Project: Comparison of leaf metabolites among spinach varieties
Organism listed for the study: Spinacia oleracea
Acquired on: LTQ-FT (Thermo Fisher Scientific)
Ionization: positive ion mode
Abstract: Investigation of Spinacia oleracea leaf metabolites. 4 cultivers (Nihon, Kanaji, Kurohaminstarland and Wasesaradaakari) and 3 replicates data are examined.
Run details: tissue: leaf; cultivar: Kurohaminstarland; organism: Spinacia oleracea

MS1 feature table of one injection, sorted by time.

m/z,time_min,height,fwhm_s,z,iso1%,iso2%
540.599,5.86,7.2e3,37,3,79,-
311.995,5.89,1.0e4,21,-,-,-
236.177,5.92,3.4e3,27,-,-,-
308.000,5.95,3.9e4,14,-,-,-
309.998,5.95,3.2e4,49,-,-,-
382.029,5.95,1.8e4,23,-,-,-
812.421,5.95,1.6e4,23,-,-,-
610.267,5.95,1.3e4,12,-,-,-
405.460,5.95,8.8e3,26,-,-,-
540.620,5.95,7.4e3,12,-,-,-
819.416,5.98,8.1e3,79,-,-,-
359.749,5.98,6.5e3,28,-,-,-
405.218,5.98,4.7e3,16,-,-,-
1361.262,6.02,1.2e4,23,-,-,-
405.452,6.02,7.7e3,39,-,-,-
377.036,6.02,7.5e3,37,-,-,-
541.616,6.05,5.5e3,43,-,-,-
377.032,6.05,4.9e3,26,-,-,-
188.020,6.13,1.3e4,16,-,-,-
157.098,6.45,2.2e4,7,-,-,-
1142.415,6.48,3.5e4,9,-,-,-
620.238,6.48,3.4e4,13,-,-,-
487.165,6.54,4.6e4,10,-,-,-
325.106,6.54,4.3e4,15,-,-,-
204.086,6.57,3.9e4,15,-,-,-
505.175,6.57,3.3e4,18,-,-,-
523.186,6.57,3.0e4,22,-,-,-
382.082,6.60,3.4e4,13,-,-,-
705.183,6.60,2.7e4,10,-,-,-
684.254,6.60,2.7e4,18,-,-,-
222.097,6.60,2.2e4,12,-,-,-
263.016,6.67,3.4e4,5,-,-,-
864.318,6.67,3.2e4,9,-,-,-
885.248,6.67,2.7e4,9,-,-,-
361.153,6.70,4.1e4,18,-,-,-
242.087,6.73,4.0e4,7,-,-,-
493.116,6.73,3.0e4,10,-,-,-
381.071,6.73,2.9e4,27,-,-,-
489.192,6.73,2.4e4,13,-,-,-
1045.385,6.73,2.4e4,13,-,-,-
